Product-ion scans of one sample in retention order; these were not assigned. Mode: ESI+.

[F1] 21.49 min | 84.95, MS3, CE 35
63.4199 (100)

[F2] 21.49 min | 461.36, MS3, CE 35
272.1783 (100), 443.0362 (80), 273.2579 (75)
382.0674 (53), 271.1953 (42), 332.1823 (36)
341.2278 (25), 229.0083 (24), 148.6617 (21)
425.3919 (16), 399.1805 (16), 359.3143 (15)
173.0025 (13), 353.9863 (12), 315.0783 (11)
371.9739 (11), 373.9554 (10), 360.3731 (10)
314.0662 (9), 324.2333 (6), 270.2038 (5)

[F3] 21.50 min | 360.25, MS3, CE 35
342.1953 (100), 289.0224 (48), 315.3263 (23)
332.4591 (13), 324.5023 (10), 288.1711 (8)
323.5580 (6), 271.2203 (3)

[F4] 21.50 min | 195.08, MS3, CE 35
167.0985 (100), 125.0372 (16), 97.9111 (6)
152.8884 (4), 70.0906 (2), 98.8730 (2)

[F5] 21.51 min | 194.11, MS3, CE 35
166.0901 (100), 97.0575 (12), 175.9505 (7)
167.0876 (6), 69.9663 (5), 177.2322 (3)

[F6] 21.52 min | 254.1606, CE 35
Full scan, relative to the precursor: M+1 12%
195.0503 (100), 194.0855 (65), 237.1417 (49)
220.1417 (7), 212.0822 (6)

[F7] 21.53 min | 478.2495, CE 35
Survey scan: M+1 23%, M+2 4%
461.3529 (100), 360.1216 (53), 359.3672 (16)
289.1274 (6), 419.1234 (4), 290.2504 (2)
443.3921 (2), 425.0495 (2), 288.1643 (1)
270.1572 (1)

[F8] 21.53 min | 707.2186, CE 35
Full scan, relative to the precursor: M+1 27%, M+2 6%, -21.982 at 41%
365.2764 (100), 366.1596 (52), 599.6556 (19)
590.2491 (11), 600.2601 (11), 626.8618 (6)
633.7896 (5), 601.0206 (5), 638.2509 (4)

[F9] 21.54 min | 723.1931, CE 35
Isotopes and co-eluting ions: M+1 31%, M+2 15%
545.1306 (100), 628.1878 (98), 591.0887 (62)

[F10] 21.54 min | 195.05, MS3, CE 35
167.0973 (100), 124.9885 (15), 98.0761 (8)
62.3019 (1), 153.1220 (1)

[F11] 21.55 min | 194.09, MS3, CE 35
166.1126 (100), 177.1211 (7), 96.9000 (6)
124.8354 (4), 176.1792 (4), 149.0602 (3)
167.0760 (2), 69.9933 (1)

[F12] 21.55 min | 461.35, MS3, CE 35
443.2553 (100), 270.2076 (49), 398.6943 (48)
273.1807 (45), 341.4973 (45), 271.0987 (41)
360.2282 (39), 173.2303 (32), 425.5488 (25)
324.0738 (23), 399.3752 (22), 342.2923 (21)
174.0528 (20), 407.2342 (18), 332.0576 (18)
229.4281 (17), 316.1110 (16), 272.1399 (14)
356.5843 (12), 413.1104 (10), 306.9326 (7)
433.5327 (7), 384.3772 (6), 309.3405 (6)
408.3040 (5), 359.1074 (5), 381.2565 (4)
225.0107 (3)

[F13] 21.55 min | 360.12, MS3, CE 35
342.1515 (100), 289.1377 (26), 332.3049 (18)
315.0601 (11), 324.1923 (10), 314.1242 (9)
270.9041 (6), 288.0746 (4), 316.0018 (4)
297.2204 (3), 261.1913 (3), 202.0267 (2)
171.1819 (1), 201.2165 (1)

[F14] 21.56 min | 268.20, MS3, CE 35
212.1347 (100), 252.2421 (3)

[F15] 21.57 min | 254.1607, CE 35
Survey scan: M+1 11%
195.1163 (100), 194.1499 (71), 237.0900 (50)
212.1901 (6), 220.1812 (3)

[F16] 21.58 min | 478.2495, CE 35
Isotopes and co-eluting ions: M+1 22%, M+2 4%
461.3539 (100), 360.2151 (30), 359.1494 (12)
288.9524 (4), 342.2252 (4), 443.2611 (4)
270.1383 (4), 460.2484 (2), 287.9373 (2)
271.0759 (1), 291.2809 (1)

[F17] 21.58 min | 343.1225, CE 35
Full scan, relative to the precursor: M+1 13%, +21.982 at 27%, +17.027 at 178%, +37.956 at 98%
324.9764 (100), 331.7218 (83), 331.1120 (14)
162.8232 (13), 326.9935 (9), 334.2910 (5)
321.3146 (5), 306.9537 (5), 299.2440 (4)
203.0536 (4), 297.1711 (4), 174.9200 (3)
319.8518 (3), 223.1043 (3), 337.7092 (2)
332.3552 (2), 156.8385 (2), 314.1068 (2)
213.1797 (1), 316.2902 (1), 231.0834 (1)
126.8410 (1)

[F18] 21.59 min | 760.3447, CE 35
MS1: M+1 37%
561.4140 (100), 584.3943 (43), 671.3975 (21)
742.4437 (17), 653.4787 (8), 743.5253 (6)
543.2061 (5), 314.1765 (4), 566.3284 (3)
380.2736 (3), 700.3747 (3), 582.0490 (3)
564.2562 (3), 724.3602 (3), 309.1660 (2)
513.2480 (2), 472.6656 (2), 288.1063 (2)
567.2679 (2), 560.1207 (2), 717.3095 (2)
538.6442 (1), 525.3583 (1), 589.2902 (1)

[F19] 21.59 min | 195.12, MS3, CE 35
167.1440 (100), 125.0393 (13), 97.9735 (7)
69.9137 (3), 152.8317 (2)

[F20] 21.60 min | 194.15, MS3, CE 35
166.0958 (100), 97.0480 (13), 177.1995 (5)
125.0892 (4), 149.1319 (4), 167.0801 (3)
97.8171 (2), 70.0318 (1), 176.2392 (1)

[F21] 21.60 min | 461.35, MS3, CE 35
273.3176 (100), 443.3727 (61), 360.1076 (58)
272.3557 (45), 399.1072 (40), 174.1156 (37)
173.0361 (24), 289.1689 (23), 270.2262 (20)
332.3322 (18), 425.2225 (18), 342.1569 (14)
426.4244 (14), 286.7674 (11), 229.0306 (10)
271.0292 (8), 408.3944 (8), 301.1756 (7)
323.4596 (6), 316.3918 (6), 298.2333 (5)
129.9179 (5), 356.3482 (5), 287.7770 (5)
324.1782 (5), 227.0152 (4), 232.1949 (4)
402.3175 (4)

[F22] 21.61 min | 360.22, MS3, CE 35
342.1297 (100), 289.1769 (33), 288.1422 (19)
332.1661 (17), 316.0474 (14), 202.2477 (11)
314.1413 (11), 324.2157 (11), 315.1866 (11)
243.0923 (10), 297.2562 (10), 330.3470 (9)
227.0033 (8), 271.2052 (8), 343.0961 (8)
173.7591 (4), 155.8363 (3), 325.2874 (3)
259.2640 (2), 298.1342 (1)

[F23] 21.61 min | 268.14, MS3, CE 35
212.0406 (100), 252.1725 (7)

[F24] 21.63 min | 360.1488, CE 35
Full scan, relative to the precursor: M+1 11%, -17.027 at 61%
342.8605 (100), 324.7685 (11), 350.7055 (4)
163.1399 (3), 109.0049 (3), 213.0660 (2)
271.0753 (2), 335.0606 (2), 228.9512 (2)
288.3470 (1), 314.2961 (1)

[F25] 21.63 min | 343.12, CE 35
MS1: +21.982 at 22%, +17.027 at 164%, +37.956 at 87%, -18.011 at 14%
325.0094 (100), 323.6967 (23), 327.2604 (11)
259.1950 (5), 180.9999 (4), 185.0223 (3)
307.0224 (3), 202.9430 (3), 257.7602 (2)
156.9671 (2), 315.0562 (2)

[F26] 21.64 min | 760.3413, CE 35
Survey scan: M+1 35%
561.3027 (100), 671.3011 (37), 584.3614 (29)
742.4236 (21), 653.4420 (10), 543.3680 (6)
566.3973 (6), 477.3828 (4), 314.0338 (3)
513.3365 (3), 724.5523 (3), 743.5666 (3)
495.4796 (2), 385.3178 (2), 564.0635 (2)
549.0873 (2), 471.4172 (1), 468.2584 (1)
496.3327 (1), 654.2771 (1), 603.6063 (1)
730.2720 (1)

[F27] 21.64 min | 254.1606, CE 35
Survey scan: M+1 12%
195.0895 (100), 196.1039 (88), 238.1956 (31)
194.0654 (17), 236.9968 (15), 221.2125 (5)
213.1595 (2), 185.2192 (1), 220.0132 (1)

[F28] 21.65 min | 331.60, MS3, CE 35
311.8223 (100), 322.7535 (54), 312.7181 (24)
120.1553 (8)

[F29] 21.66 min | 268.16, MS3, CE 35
212.0712 (100), 252.2158 (7), 120.9722 (1)

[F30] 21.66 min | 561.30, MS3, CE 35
543.3521 (100), 385.1952 (90), 472.3467 (82)
453.9438 (33), 217.2842 (30), 345.3005 (13)
525.3965 (12), 362.9767 (12), 365.9523 (11)
515.2027 (9), 428.3153 (9), 444.7328 (9)
225.9235 (8), 367.2816 (6), 424.1095 (4)
357.4946 (4), 547.8085 (4), 355.0833 (4)
272.8669 (4), 437.3826 (3)

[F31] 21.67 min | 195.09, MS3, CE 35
167.0321 (100), 124.9510 (7), 166.2583 (7)
98.0350 (6), 178.1718 (2), 96.6933 (2)
152.8969 (1)

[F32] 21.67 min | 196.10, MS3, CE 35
168.1450 (100), 167.3820 (15), 125.9834 (12)
98.0031 (7), 124.9742 (3), 153.8887 (3)
98.9832 (2)

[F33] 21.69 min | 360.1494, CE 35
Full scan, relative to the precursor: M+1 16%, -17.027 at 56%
342.9315 (100), 325.0057 (6), 264.1055 (3)

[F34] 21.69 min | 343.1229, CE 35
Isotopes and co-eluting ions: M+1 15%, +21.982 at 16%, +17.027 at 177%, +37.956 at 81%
331.7144 (100), 325.0782 (45), 327.3467 (14)
283.0575 (5), 334.7618 (5), 289.0735 (5)
203.0291 (4), 185.0382 (4), 180.8143 (4)
162.8284 (4), 323.2810 (3), 187.0734 (3)
157.0706 (3), 337.3770 (2), 174.9589 (2)
299.1092 (2), 332.7321 (2), 334.0980 (2)
130.1511 (1), 241.0708 (1), 230.1616 (1)
285.2097 (1), 271.3179 (1), 262.8876 (1)

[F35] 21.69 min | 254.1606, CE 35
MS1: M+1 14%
195.0734 (100), 196.1081 (71), 238.1259 (51)
194.1022 (36), 237.0963 (27), 213.1427 (8)
221.1717 (3), 212.2643 (2), 167.0516 (1)
219.0717 (1)

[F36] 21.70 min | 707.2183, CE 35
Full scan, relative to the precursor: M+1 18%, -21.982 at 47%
365.2294 (100), 596.6649 (22), 677.0699 (6)
364.5925 (5)

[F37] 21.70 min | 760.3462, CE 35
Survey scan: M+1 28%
584.3408 (100), 561.3698 (93), 742.2842 (18)
653.2189 (18), 425.1077 (12), 618.4199 (10)
473.2521 (7), 472.2643 (6), 670.8015 (6)
671.4601 (6), 743.5340 (5), 366.3271 (5)
383.2609 (5), 543.5840 (4), 565.9678 (4)
529.2881 (2)

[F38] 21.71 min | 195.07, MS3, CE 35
167.0322 (100), 125.0382 (16), 98.0409 (9)
69.9188 (2), 178.1357 (2), 166.0462 (2)
96.8781 (2)

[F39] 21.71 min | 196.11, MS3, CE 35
168.0270 (100), 166.9951 (18), 98.1030 (10)
98.9552 (8), 125.9064 (5), 151.2405 (3)
121.9126 (3), 153.1041 (2), 125.0448 (2)
71.0861 (2)

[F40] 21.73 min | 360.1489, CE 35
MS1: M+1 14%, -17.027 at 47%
343.0661 (100), 324.7903 (14), 162.9796 (6)
306.8763 (5), 297.3415 (4), 352.4182 (3)
213.0877 (3), 185.1233 (3), 328.8068 (1)
288.8496 (1)

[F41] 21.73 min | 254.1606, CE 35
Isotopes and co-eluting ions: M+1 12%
195.0907 (100), 196.0884 (63), 238.1443 (42)
194.1007 (35), 237.0874 (31), 220.0619 (3)
213.1394 (3), 221.1775 (3), 212.2129 (3)

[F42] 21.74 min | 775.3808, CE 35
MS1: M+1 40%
559.3276 (100), 541.4891 (70), 739.1168 (31)
523.4578 (14), 268.0628 (10), 497.3796 (9)
506.1351 (9), 531.0853 (8), 470.1915 (8)
495.6714 (7), 412.6877 (6), 525.2347 (5)
496.4310 (5), 442.3411 (3), 383.3528 (3)
288.2238 (2)

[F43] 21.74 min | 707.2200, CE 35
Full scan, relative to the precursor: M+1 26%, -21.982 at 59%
365.3107 (100), 599.0598 (11), 649.2424 (8)
584.0478 (5), 540.7110 (3), 457.0562 (2)
533.4055 (2), 688.9012 (1)

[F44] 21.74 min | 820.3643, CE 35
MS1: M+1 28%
721.4534 (100), 700.2741 (49), 725.2672 (46)
505.4252 (36), 285.0776 (11)

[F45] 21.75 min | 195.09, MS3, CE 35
167.1273 (100), 166.2381 (12), 97.8965 (9)
124.9622 (5), 69.8610 (3), 177.1853 (2)
178.2836 (1)

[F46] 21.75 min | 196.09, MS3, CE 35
168.1687 (100), 167.5385 (40), 125.9954 (12)
124.9614 (6), 98.9934 (4), 98.0111 (3)
166.0356 (1), 69.9453 (1)

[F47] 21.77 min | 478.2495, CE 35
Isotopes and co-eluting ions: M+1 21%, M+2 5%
460.2998 (100), 359.2264 (49), 288.1153 (8)
270.1320 (4), 341.1917 (4), 442.3351 (3)
290.2134 (2), 272.2119 (2), 331.2959 (1)

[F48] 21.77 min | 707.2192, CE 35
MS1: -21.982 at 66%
365.1809 (100), 598.9512 (20), 548.4548 (16)
487.9228 (8), 584.5775 (8), 689.0516 (7)
390.3610 (2), 213.8049 (2), 658.2160 (2)

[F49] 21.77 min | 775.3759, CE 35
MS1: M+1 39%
559.2169 (100), 541.3894 (86), 523.2333 (26)
739.0771 (16), 561.3591 (16), 679.3348 (13)
490.2738 (10), 543.2298 (10), 757.4182 (8)
477.3209 (8), 411.9181 (6), 531.3034 (6)
368.0645 (5), 375.1540 (5), 640.8525 (5)
452.6865 (5), 428.0844 (4), 496.0035 (4)
345.2230 (3), 440.2503 (3), 711.4836 (3)
446.3987 (3), 656.7006 (3), 409.9032 (2)
355.2664 (2), 506.0873 (2), 251.3167 (2)
430.3065 (1)

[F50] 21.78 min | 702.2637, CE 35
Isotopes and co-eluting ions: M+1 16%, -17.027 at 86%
587.5571 (100), 638.2487 (53), 506.4768 (47)
603.7122 (35), 269.1107 (26), 423.8235 (20)

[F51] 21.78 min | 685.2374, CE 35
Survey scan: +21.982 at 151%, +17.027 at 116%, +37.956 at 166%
513.6063 (100), 528.5761 (49), 663.0628 (30)
669.8149 (21), 613.3250 (14), 587.5682 (8)

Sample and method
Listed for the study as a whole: food metagenome, blank sample
Mass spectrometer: LTQ-FT (Thermo Fisher Scientific)
Sample: food: Yogurt; organism: food metagenome
Dataset: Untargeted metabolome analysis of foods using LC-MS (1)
